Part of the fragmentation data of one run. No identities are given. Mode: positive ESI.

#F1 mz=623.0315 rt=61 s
strong (>30%): 477.9880 540.0063 623.0319
medium (5-30%): 331.9526 351.9600 393.9680 413.9721 415.9740 455.9875 475.9886 541.0114 558.0190
weak (<5%): 269.9415 287.9463 291.9370 353.9560 395.9715 478.9894

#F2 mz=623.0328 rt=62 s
strong (>30%): 477.9892 540.0065 558.0192 623.0342
medium (5-30%): 287.9461 289.9424 331.9532 351.9602 391.9716 393.9710 413.9754 415.9716 455.9861 457.9848 475.9926 541.0054
weak (<5%): 269.9356 290.9283 333.9492 353.9570 395.9709 478.9838 559.0199

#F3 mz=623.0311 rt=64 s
strong (>30%): 477.9885 540.0055 558.0168 623.0317
medium (5-30%): 289.9422 331.9513 351.9596 393.9706 413.9759 415.9716 455.9869 457.9834 475.9933 541.0077
weak (<5%): 125.9904 204.9713 245.9348 269.9362 287.9457 290.9237 291.9360 329.9574 353.9547 373.9635 395.9668 411.9799 478.9916 559.0157

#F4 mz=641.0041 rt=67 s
strong (>30%): 602.0154
medium (5-30%): 125.9848 208.9646 300.9825 337.9907 339.8855 344.9914 454.0006 476.8299 538.0418 540.0098 582.0068 603.0189 622.0200 640.9993
weak (<5%): 303.2642 317.9927 354.9713 412.8812

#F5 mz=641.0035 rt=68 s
strong (>30%): 602.0189
medium (5-30%): 125.9913 455.9741 538.0037 540.0033 541.9951 582.0168 603.0309 604.0240 640.9940

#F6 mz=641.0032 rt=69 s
strong (>30%): 602.0192
medium (5-30%): 274.9297 334.9585 371.9586 455.9930 482.2251 501.7975 519.0237 540.0120 541.0184 561.9958 582.0125 603.0080 604.0388 621.9968 622.0369
weak (<5%): 400.8197 637.9771

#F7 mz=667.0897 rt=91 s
strong (>30%): 622.0244
medium (5-30%): 217.0721 540.0071 541.0132 602.0120 621.9458 623.0341
weak (<5%): 162.9635 164.0690 362.9117 416.9872 455.9778 477.9994 500.8114 518.0113 519.9987 558.0353 603.0314 611.0620 621.8781 624.0267

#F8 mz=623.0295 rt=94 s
strong (>30%): 477.9854 540.0020 558.0132 623.0284
medium (5-30%): 289.9412 291.9360 331.9518 351.9570 353.9529 373.9613 393.9676 413.9730 415.9696 455.9842 457.9800 475.9902 541.0068
weak (<5%): 125.9915 269.9368 287.9432 290.9253 292.9188 311.9456 329.9566 333.9446 349.9636 352.9421 391.9691 395.9630 411.9767 478.9846 559.0161

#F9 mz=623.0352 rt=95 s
strong (>30%): 477.9874 540.0042 558.0144 623.0291
medium (5-30%): 289.9416 331.9512 351.9579 393.9678 413.9742 415.9701 455.9844 457.9788 475.9907 541.0075
weak (<5%): 269.9346 290.9226 291.9373 311.9451 333.9476 353.9529 373.9623 395.9646 478.9877 559.0184

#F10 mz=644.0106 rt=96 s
strong (>30%): 602.0204 644.0042
medium (5-30%): 149.0377 183.0013 204.9513 206.9331 226.9982 254.9272 267.9297 280.9722 309.9402 341.9160 361.2167 394.9569 455.9800 519.0264 521.9893 537.9952 540.0089 542.0180 544.8964 562.0148 582.0250 598.9297 599.9516 603.0363 604.0440 617.9679 621.9459 637.9783 639.9807 641.0042 641.4992

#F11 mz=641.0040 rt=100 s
strong (>30%): 602.0218
medium (5-30%): 267.9431 510.8528 537.7946 541.0108 546.8773 581.9833 582.0311 601.9494 603.0288 622.0221
weak (<5%): 276.9813 440.7432 455.9915 542.0004 550.8048 575.9514 640.9993

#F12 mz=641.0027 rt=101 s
strong (>30%): 602.0264
medium (5-30%): 105.9888 175.0273 388.9938 455.9828 477.9898 540.0085 582.0007 583.0275 584.0220 603.0185 622.0457 641.0002
weak (<5%): 274.9283 545.7528 601.9020

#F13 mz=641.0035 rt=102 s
strong (>30%): 602.0184
medium (5-30%): 225.1134 455.9889 517.9954 535.3115 582.0237 601.9472 603.0385 604.0388 622.0257 637.9940
weak (<5%): 191.9612 538.0010 539.9180 562.0138 601.8658

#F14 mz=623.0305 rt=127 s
strong (>30%): 477.9877 540.0043 558.0148 623.0311
medium (5-30%): 287.9450 289.9415 290.9240 331.9522 351.9588 353.9524 393.9688 413.9749 415.9709 455.9851 457.9803 475.9914 478.9852 541.0067
weak (<5%): 125.9911 269.9351 291.9385 329.9565 333.9487 349.9606 352.9448 373.9627 391.9750 395.9660 411.9796 416.9583 559.0197

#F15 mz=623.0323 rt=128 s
strong (>30%): 477.9872 540.0043 558.0146 623.0308
medium (5-30%): 289.9429 331.9525 351.9580 393.9702 413.9760 415.9708 455.9866 475.9922 541.0087
weak (<5%): 125.9914 287.9464 291.9384 353.9566 373.9633 457.9822 478.9863

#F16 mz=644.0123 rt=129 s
strong (>30%): 602.0225 644.0071
medium (5-30%): 125.9908 250.9337 286.9377 289.9488 308.0307 309.9545 355.0104 391.9719 393.9651 439.0102 456.0023 457.9906 465.9794 499.2698 522.0018 540.0131 540.9784 581.9136 581.9529 582.0203 603.0249 604.0222 620.9597 639.9517

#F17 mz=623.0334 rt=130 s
strong (>30%): 477.9889 540.0048 558.0159 623.0313
medium (5-30%): 289.9413 331.9535 351.9611 393.9702 395.9664 413.9763 415.9710 455.9860 457.9817 475.9929 541.0065
weak (<5%): 290.9267 329.9569 353.9548 373.9623 478.9891 559.0178

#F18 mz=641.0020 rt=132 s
strong (>30%): 602.0184
medium (5-30%): 338.8160 343.0843 379.1544 393.9554 428.8571 455.9781 477.9809 516.9657 517.9708 539.9653 540.0123 556.7933 582.0124 601.9100 603.0308 604.0254 639.2709

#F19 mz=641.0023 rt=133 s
strong (>30%): 602.0225
medium (5-30%): 538.0428 540.0070 582.0070 601.9370 603.0358 604.0305 622.0289 641.0063
weak (<5%): 205.0420 475.9975 517.9911 519.8668 559.9573 563.7219 598.8489

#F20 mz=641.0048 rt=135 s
strong (>30%): 602.0202
medium (5-30%): 233.0026 435.9724 455.9844 517.9954 539.9948 541.9907 562.0141 582.0154 583.0179 603.0204 622.0356 641.0022
weak (<5%): 253.9523 298.1717 335.9273 455.9492 491.9007 500.0092 537.9930 538.0356 539.9558 619.9810

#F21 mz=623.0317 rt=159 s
strong (>30%): 477.9870 540.0057 558.0161 623.0325
medium (5-30%): 289.9402 291.9366 331.9525 351.9600 353.9521 393.9689 413.9750 415.9699 455.9865 457.9822 475.9924 478.9855 541.0082
weak (<5%): 269.9350 287.9460 290.9272 329.9548 333.9487 349.9637 373.9630 391.9728 395.9636 559.0162

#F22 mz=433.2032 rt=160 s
strong (>30%): 433.2050
medium (5-30%): 135.1175 154.0844 158.0002 190.9635 219.0439 261.0763 266.9568 294.9183 347.2527 351.9713 431.2479
weak (<5%): 207.1157 315.1459 328.8552

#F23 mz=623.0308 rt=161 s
strong (>30%): 477.9874 540.0045 558.0148 623.0306
medium (5-30%): 289.9410 331.9525 333.9465 351.9599 393.9678 413.9757 415.9717 455.9867 457.9825 475.9927 478.9826 541.0082
weak (<5%): 287.9458 290.9276 291.9388 311.9457 329.9574 353.9525 373.9603 395.9637 476.9921 559.0174

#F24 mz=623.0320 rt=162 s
strong (>30%): 477.9882 540.0054 558.0153 623.0304
medium (5-30%): 289.9405 331.9513 351.9578 353.9535 393.9695 413.9768 415.9710 455.9857 457.9812 475.9928 478.9869 541.0065
weak (<5%): 204.9721 269.9353 287.9465 290.9263 291.9388 333.9470 352.9442 373.9628 395.9657 559.0153

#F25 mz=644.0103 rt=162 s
strong (>30%): 602.0213
medium (5-30%): 99.9952 118.9661 186.9648 246.9821 270.0050 333.9473 353.1567 392.0229 393.9696 395.9625 455.9822 527.1039 540.0575 554.7026 555.6296 561.9343 580.6393 581.9792 582.0171 601.9715 603.0241 619.9688 623.0388 637.8624 637.9843 644.0051
weak (<5%): 292.9482 475.9872 604.0170 617.9406

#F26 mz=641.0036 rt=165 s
strong (>30%): 602.0259
medium (5-30%): 181.0750 292.9443 310.9945 349.0535 373.9701 391.9662 393.9678 469.9215 498.0124 540.0091 541.0435 541.9904 582.0013 601.8990 602.9760 603.0262 631.5165 633.9987 637.9327 639.3622 641.0090

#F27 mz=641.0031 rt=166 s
strong (>30%): 602.0192
medium (5-30%): 406.0450 519.0051 582.0054 601.9106 601.9626 603.0364
weak (<5%): 257.1147 312.9926 320.9992 327.1418 356.1107 393.9621 455.9848 477.9865 499.0363 520.0362 540.7924 549.9122 637.9854 639.0712

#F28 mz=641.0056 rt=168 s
strong (>30%): 602.0227
medium (5-30%): 477.9938 540.0129 562.0154 582.0284 601.9476 603.0306 641.0089
weak (<5%): 185.0325 341.2425 412.9323 423.1949 518.0154 535.7685

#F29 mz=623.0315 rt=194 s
strong (>30%): 477.9884 540.0058 558.0152 623.0311
medium (5-30%): 287.9458 289.9425 291.9388 331.9527 351.9588 373.9656 393.9703 413.9734 415.9716 455.9864 457.9840 475.9924 541.0098
weak (<5%): 125.9925 269.9366 274.9323 290.9276 311.9462 329.9593 352.9411 353.9538 395.9633 478.9846 559.0201

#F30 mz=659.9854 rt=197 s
strong (>30%): 657.3690 658.3706
medium (5-30%): 128.0713 224.1485 332.1999 489.3169 602.0248 603.0254 644.6362 658.2614
weak (<5%): 107.0802 112.0777 150.0954 164.1107 210.1072 216.1276 223.1353 239.9746 240.1505 255.1627 259.1679 264.1188 283.0422 312.1751 319.0005 329.0846 406.0697 430.7852 480.3095 508.0488 568.8776 591.9196 596.5616 617.9868 657.7207 658.1641

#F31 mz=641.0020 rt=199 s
strong (>30%): 602.0247
medium (5-30%): 124.0750 180.1004 187.1174 195.1244 286.1401 298.1876 307.6935 380.1870 582.0189 601.9708 603.0277 604.0255
weak (<5%): 128.0734 156.0971 171.0390 203.0574 214.1228 215.1471 247.0899 261.1298 271.9342 284.1265 294.0915 323.6940 330.0397 331.9358 392.8824 394.9784 427.2408 539.0302 540.0176 562.0078 601.9050 625.3571 638.0103

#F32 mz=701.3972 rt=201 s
strong (>30%): 701.3926
medium (5-30%): 98.0643 115.0540 128.0733 156.1029 180.1113 188.1099 192.1390 194.1261 195.1075 271.1671 291.1050 360.2143 376.1613 401.0063 407.7648 417.9355 426.1053 460.9270 488.0585 518.8442 544.3704 598.3132 602.0200 603.1415 608.8532 612.3619 622.0247 638.6213 644.0166 652.8648 668.7443 685.4183 687.3803 695.0599 698.9307

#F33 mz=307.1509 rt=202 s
strong (>30%): 307.1492
medium (5-30%): 98.9747 132.0530 149.0952 177.0874 193.0648 207.0410 213.0738 218.0092 228.0536 240.9102 245.1162 264.0844 266.1936 289.1386 290.1349 291.1214 305.1393

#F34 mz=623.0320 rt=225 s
strong (>30%): 477.9891 540.0067 558.0175 623.0329
medium (5-30%): 287.9459 289.9429 331.9536 351.9590 353.9565 393.9687 395.9628 413.9761 415.9725 455.9893 457.9840 475.9949 541.0103
weak (<5%): 125.9912 269.9379 290.9271 291.9385 329.9578 333.9482 373.9608 478.9882 559.0195 602.0272

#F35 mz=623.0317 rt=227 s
strong (>30%): 477.9904 540.0070 558.0173 623.0371
medium (5-30%): 289.9436 331.9535 351.9583 393.9698 413.9768 415.9714 455.9880 457.9863 475.9940 541.0089
weak (<5%): 204.9738 269.9384 333.9484 352.9457 353.9545 373.9634 395.9668 478.9884 559.0206 602.0247

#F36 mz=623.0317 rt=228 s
strong (>30%): 477.9898 540.0057 558.0169 623.0330
medium (5-30%): 289.9424 331.9531 351.9592 353.9523 393.9701 413.9765 415.9707 455.9870 457.9800 475.9931 541.0086
weak (<5%): 287.9489 290.9257 373.9659 395.9662 478.9908

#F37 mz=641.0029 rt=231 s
strong (>30%): 602.0233
medium (5-30%): 177.1268 204.8785 241.0697 248.9783 250.1294 293.1307 333.1542 347.1103 356.9125 357.1042 453.1964 520.1543 538.0062 540.0169 558.0289 562.0032 581.2184 582.0155 601.9343 603.0249 622.0294

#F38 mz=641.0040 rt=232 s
strong (>30%): 602.0204
medium (5-30%): 178.1165 297.2144 300.1515 385.1633 393.2296 405.0029 415.9801 425.2931 466.1884 516.0910 518.0108 540.0272 562.0082 582.0186 601.9606 603.0114 603.0345 641.0129
weak (<5%): 154.0227 161.1100 291.1157 408.9622

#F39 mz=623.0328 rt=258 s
strong (>30%): 477.9889 540.0059 558.0167 623.0322
medium (5-30%): 289.9424 331.9537 333.9483 351.9595 393.9695 395.9659 413.9761 415.9713 455.9856 457.9839 475.9920 478.9861 541.0097
weak (<5%): 125.9910 269.9360 287.9482 290.9269 291.9374 309.9488 311.9499 329.9598 352.9434 353.9528 373.9629 391.9738 559.0119

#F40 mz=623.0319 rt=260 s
strong (>30%): 477.9875 540.0045 558.0153 623.0312
medium (5-30%): 287.9463 289.9424 290.9274 291.9384 331.9529 351.9597 353.9524 393.9687 413.9760 415.9705 455.9855 457.9838 475.9923 541.0081 559.0176
weak (<5%): 125.9913 269.9360 311.9456 329.9556 333.9489 373.9600 395.9660 478.9879

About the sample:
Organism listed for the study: Coral
MS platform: Q Exactive
Study: Coral Organelles
Tags: Coral, non-targted metabolomics
Accession: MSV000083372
